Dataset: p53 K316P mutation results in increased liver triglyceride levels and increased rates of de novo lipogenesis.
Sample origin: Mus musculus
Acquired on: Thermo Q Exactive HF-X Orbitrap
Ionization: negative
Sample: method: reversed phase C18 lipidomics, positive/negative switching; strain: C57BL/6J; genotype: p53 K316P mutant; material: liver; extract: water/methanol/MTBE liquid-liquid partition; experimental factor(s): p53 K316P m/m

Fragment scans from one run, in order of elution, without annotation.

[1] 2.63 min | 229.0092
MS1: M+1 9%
* (229.009,100)

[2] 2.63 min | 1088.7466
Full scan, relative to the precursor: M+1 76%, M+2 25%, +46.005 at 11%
* (101.071,38)
* (143.118,69)
* (155.082,86)
* (186.125,41)
* (197.129,91)
* (227.790,41)
* (239.174,36)
* (256.203,38)
* (302.237,100)
* (705.095,47)
* (717.337,46)
* (941.306,45)
* (1050.524,44)
* (1080.226,41)
* (1088.748,51)

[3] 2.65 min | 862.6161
* (110.017,29)
* (213.015,41)
* (217.177,100)
* (423.170,39)
* (530.716,38)
* (539.928,34)
* (579.579,38)

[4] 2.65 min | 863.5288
* (60.983,89)
* (61.927,40)
* (65.895,37)
* (110.993,38)
* (213.014,100)
* (458.181,43)
* (611.281,42)
* (703.619,37)

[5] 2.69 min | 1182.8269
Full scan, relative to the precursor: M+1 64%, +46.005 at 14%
* (146.914,82)
* (197.129,100)
* (332.985,75)
* (333.033,75)
* (382.032,75)
* (702.689,91)

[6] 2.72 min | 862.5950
* (60.893,20)
* (72.947,12)
* (74.909,11)
* (131.888,12)
* (157.068,13)
* (191.819,11)
* (213.014,18)
* (215.156,100)
* (368.255,12)
* (380.933,13)
* (416.024,12)
* (648.943,13)

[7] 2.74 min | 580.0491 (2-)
* (60.939,12)
* (106.891,7)
* (112.425,7)
* (119.230,7)
* (121.448,6)
* (214.931,13)
* (214.956,47)
* (292.951,8)
* (367.036,14)
* (580.049,100)

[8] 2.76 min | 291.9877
* (60.986,3)
* (152.948,3)
* (228.025,100)
* (291.987,93)

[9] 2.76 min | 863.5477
* (60.982,43)
* (60.985,66)
* (189.906,35)
* (213.013,100)
* (232.122,36)
* (262.015,45)
* (304.816,34)
* (577.523,40)

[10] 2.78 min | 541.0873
* (60.901,29)
* (213.014,69)
* (215.097,100)
* (302.185,13)
* (487.306,14)
* (493.912,13)
* (497.097,94)

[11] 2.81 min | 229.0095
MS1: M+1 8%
* (229.009,100)

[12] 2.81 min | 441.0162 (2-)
* (53.345,5)
* (60.821,6)
* (60.824,5)
* (78.842,5)
* (90.578,5)
* (91.971,5)
* (93.295,5)
* (96.959,6)
* (141.527,5)
* (168.157,5)
* (215.597,26)
* (306.492,5)
* (387.336,5)
* (425.788,5)
* (441.017,100)
* (461.680,5)
* (466.510,5)

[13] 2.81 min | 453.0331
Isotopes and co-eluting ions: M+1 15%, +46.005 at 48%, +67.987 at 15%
* (56.024,7)
* (60.985,11)
* (60.988,7)
* (143.011,27)
* (213.014,50)
* (302.187,12)
* (339.769,7)
* (453.035,100)

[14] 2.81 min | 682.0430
* (52.953,45)
* (53.051,45)
* (58.967,57)
* (60.983,87)
* (63.993,53)
* (121.012,49)
* (123.060,50)
* (302.233,90)
* (338.936,47)
* (351.922,52)
* (453.032,100)
* (544.774,58)
* (634.838,58)
* (682.035,71)

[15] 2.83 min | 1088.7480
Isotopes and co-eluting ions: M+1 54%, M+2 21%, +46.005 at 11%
* (141.103,29)
* (142.103,31)
* (143.118,54)
* (148.171,26)
* (149.054,29)
* (155.082,57)
* (186.124,31)
* (197.130,100)
* (256.205,51)
* (302.188,68)
* (335.756,29)
* (508.352,31)
* (581.120,31)

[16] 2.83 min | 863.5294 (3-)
* (435.023,100)

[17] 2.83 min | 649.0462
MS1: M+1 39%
* (81.069,12)
* (135.173,13)
* (183.864,13)
* (217.160,31)
* (299.122,15)
* (435.025,18)
* (649.045,100)

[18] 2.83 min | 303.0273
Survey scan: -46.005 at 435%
* (51.031,12)
* (94.870,11)
* (122.901,13)
* (216.990,28)
* (217.153,42)
* (257.022,100)
* (262.993,18)
* (282.981,38)

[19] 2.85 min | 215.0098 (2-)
* (75.173,14)
* (107.278,17)
* (108.860,14)
* (109.402,17)
* (112.985,22)
* (122.893,100)
* (125.872,64)
* (128.995,18)
* (157.863,25)
* (166.992,32)
* (186.897,85)
* (194.987,72)
* (195.005,17)
* (208.963,17)
* (218.955,34)

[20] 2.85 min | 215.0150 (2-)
* (52.571,12)
* (57.870,13)
* (58.067,13)
* (60.631,18)
* (72.263,14)
* (106.239,14)
* (122.893,82)
* (125.872,43)
* (157.863,22)
* (166.992,33)
* (168.886,31)
* (186.897,100)
* (194.987,53)
* (195.005,14)
* (197.118,15)
* (215.014,73)
* (218.952,28)
* (379.414,17)

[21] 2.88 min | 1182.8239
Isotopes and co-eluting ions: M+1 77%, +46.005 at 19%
* (249.161,100)
* (263.726,93)
* (458.500,97)
* (730.735,91)
* (760.190,97)
* (987.701,97)

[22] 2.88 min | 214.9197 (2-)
* (51.274,11)
* (52.563,12)
* (54.924,11)
* (57.145,11)
* (112.985,16)
* (119.594,13)
* (122.893,90)
* (125.556,12)
* (125.872,50)
* (157.863,16)
* (166.992,26)
* (186.897,100)
* (194.987,56)
* (218.944,33)

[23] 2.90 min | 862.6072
* (213.014,100)
* (477.929,74)
* (514.788,64)
* (589.544,59)
* (598.310,56)

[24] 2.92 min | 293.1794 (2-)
* (53.612,1)
* (60.686,2)
* (66.830,1)
* (85.205,1)
* (92.995,2)
* (96.959,54)
* (99.231,1)
* (111.820,1)
* (189.466,1)
* (193.159,2)
* (195.291,1)
* (217.456,4)
* (228.025,2)
* (229.028,4)
* (252.989,2)
* (272.997,2)
* (293.179,100)

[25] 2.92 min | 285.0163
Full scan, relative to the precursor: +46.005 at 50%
* (89.981,7)
* (178.992,9)
* (216.988,14)
* (244.984,12)
* (257.021,100)
* (264.990,22)
* (267.079,8)

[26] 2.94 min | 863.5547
* (62.012,30)
* (64.025,32)
* (66.086,33)
* (93.888,31)
* (136.053,30)
* (193.150,31)
* (213.015,100)
* (280.747,35)
* (435.029,45)

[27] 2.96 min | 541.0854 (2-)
* (53.497,11)
* (56.970,13)
* (60.846,17)
* (69.044,10)
* (78.516,11)
* (138.572,10)
* (141.421,10)
* (195.022,11)
* (213.014,78)
* (215.419,68)
* (255.233,100)
* (256.236,18)
* (302.226,17)
* (339.187,14)
* (490.393,12)
* (497.097,81)

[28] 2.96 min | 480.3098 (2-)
* (60.862,7)
* (61.254,4)
* (158.740,4)
* (194.316,4)
* (211.359,4)
* (215.307,19)
* (215.333,10)
* (230.318,5)
* (231.506,4)
* (239.709,4)
* (255.233,100)
* (302.195,5)

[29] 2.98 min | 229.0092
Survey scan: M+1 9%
* (229.009,100)

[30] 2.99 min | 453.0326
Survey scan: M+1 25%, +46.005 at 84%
* (56.964,8)
* (143.011,35)
* (213.014,51)
* (453.035,100)

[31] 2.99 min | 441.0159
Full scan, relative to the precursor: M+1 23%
* (60.990,8)
* (127.832,5)
* (441.016,100)

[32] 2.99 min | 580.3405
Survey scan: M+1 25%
* (60.938,38)
* (103.098,20)
* (155.816,20)
* (214.929,72)
* (214.955,100)
* (302.235,40)
* (367.034,35)
* (420.698,20)

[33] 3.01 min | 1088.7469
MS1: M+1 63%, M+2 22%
* (143.118,58)
* (155.082,63)
* (169.096,27)
* (189.890,29)
* (197.128,100)
* (217.161,69)
* (256.200,41)
* (533.418,28)
* (906.189,34)

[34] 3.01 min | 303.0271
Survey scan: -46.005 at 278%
* (60.986,22)
* (206.812,12)
* (216.990,17)
* (257.022,100)
* (282.983,22)

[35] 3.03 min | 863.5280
* (60.992,27)
* (152.018,23)
* (213.013,100)
* (233.109,33)
* (523.912,29)
* (679.348,38)

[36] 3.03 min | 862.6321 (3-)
* (862.071,32)
* (863.067,100)

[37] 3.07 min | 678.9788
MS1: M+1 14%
* (53.088,14)
* (57.219,15)
* (59.524,15)
* (60.870,45)
* (96.404,17)
* (103.125,18)
* (146.698,18)
* (166.991,64)
* (207.279,19)
* (215.267,100)

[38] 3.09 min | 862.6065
* (60.984,72)
* (97.925,36)
* (143.999,34)
* (213.013,100)
* (708.920,37)

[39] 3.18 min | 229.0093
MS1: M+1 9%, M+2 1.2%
* (229.009,100)

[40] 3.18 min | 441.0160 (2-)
* (60.985,6)
* (60.988,7)
* (61.385,5)
* (87.878,4)
* (96.959,8)
* (146.754,6)
* (171.677,5)
* (248.718,6)
* (250.853,6)
* (380.997,5)
* (441.017,100)

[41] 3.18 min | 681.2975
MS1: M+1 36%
* (53.085,22)
* (59.913,25)
* (60.822,36)
* (60.825,31)
* (75.565,22)
* (78.958,80)
* (211.396,26)
* (215.589,58)
* (215.614,100)
* (283.523,26)

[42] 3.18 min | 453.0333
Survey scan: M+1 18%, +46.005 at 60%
* (60.901,10)
* (60.904,10)
* (143.011,24)
* (213.014,60)
* (215.091,18)
* (215.117,43)
* (302.242,10)
* (453.036,100)

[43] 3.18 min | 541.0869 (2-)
* (60.901,1)
* (78.958,5)
* (152.995,2)
* (168.043,2)
* (213.014,3)
* (215.098,5)
* (224.069,10)
* (242.080,2)
* (255.233,100)
* (256.237,20)
* (480.310,12)
* (481.314,4)
* (497.097,4)

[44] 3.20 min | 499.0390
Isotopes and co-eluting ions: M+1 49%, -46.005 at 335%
* (60.988,23)
* (213.015,17)
* (251.307,17)
* (345.747,20)
* (426.029,20)
* (453.033,100)

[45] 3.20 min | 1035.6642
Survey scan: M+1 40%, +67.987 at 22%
* (100.971,29)
* (102.128,25)
* (113.043,25)
* (134.908,28)
* (177.953,28)
* (179.909,27)
* (255.232,100)
* (352.349,28)
* (367.439,29)
* (480.307,63)
* (835.776,33)

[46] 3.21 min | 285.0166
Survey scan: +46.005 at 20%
* (83.970,6)
* (178.992,7)
* (204.058,6)
* (216.990,11)
* (244.984,13)
* (257.022,100)
* (264.990,22)
* (272.872,6)

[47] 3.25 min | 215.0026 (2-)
* (60.595,15)
* (60.970,26)
* (67.511,15)
* (69.012,13)
* (112.985,19)
* (116.995,19)
* (120.892,15)
* (125.872,15)
* (128.995,37)
* (166.992,60)
* (194.987,100)
* (195.005,24)

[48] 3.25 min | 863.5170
* (60.940,19)
* (60.943,27)
* (213.014,42)
* (214.938,37)
* (214.964,100)
* (474.514,17)

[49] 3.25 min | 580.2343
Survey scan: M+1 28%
* (50.027,8)
* (60.938,8)
* (60.942,7)
* (78.958,100)
* (210.053,24)
* (214.946,75)
* (224.070,39)
* (241.197,8)
* (255.234,12)
* (265.872,8)
* (302.197,17)
* (314.010,11)
* (367.033,13)
* (414.478,7)
* (436.669,7)
* (536.243,26)

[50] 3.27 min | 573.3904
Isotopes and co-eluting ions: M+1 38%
* (65.966,6)
* (67.080,6)
* (89.889,6)
* (189.191,7)
* (201.034,8)
* (207.081,8)
* (215.226,18)
* (215.251,35)
* (232.013,8)
* (288.066,7)
* (288.293,100)
* (372.970,8)
* (412.834,7)
* (469.662,8)

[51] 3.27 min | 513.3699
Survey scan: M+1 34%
* (78.958,5)
* (120.070,3)
* (215.219,13)
* (215.245,7)
* (224.069,4)
* (242.077,3)
* (288.292,100)
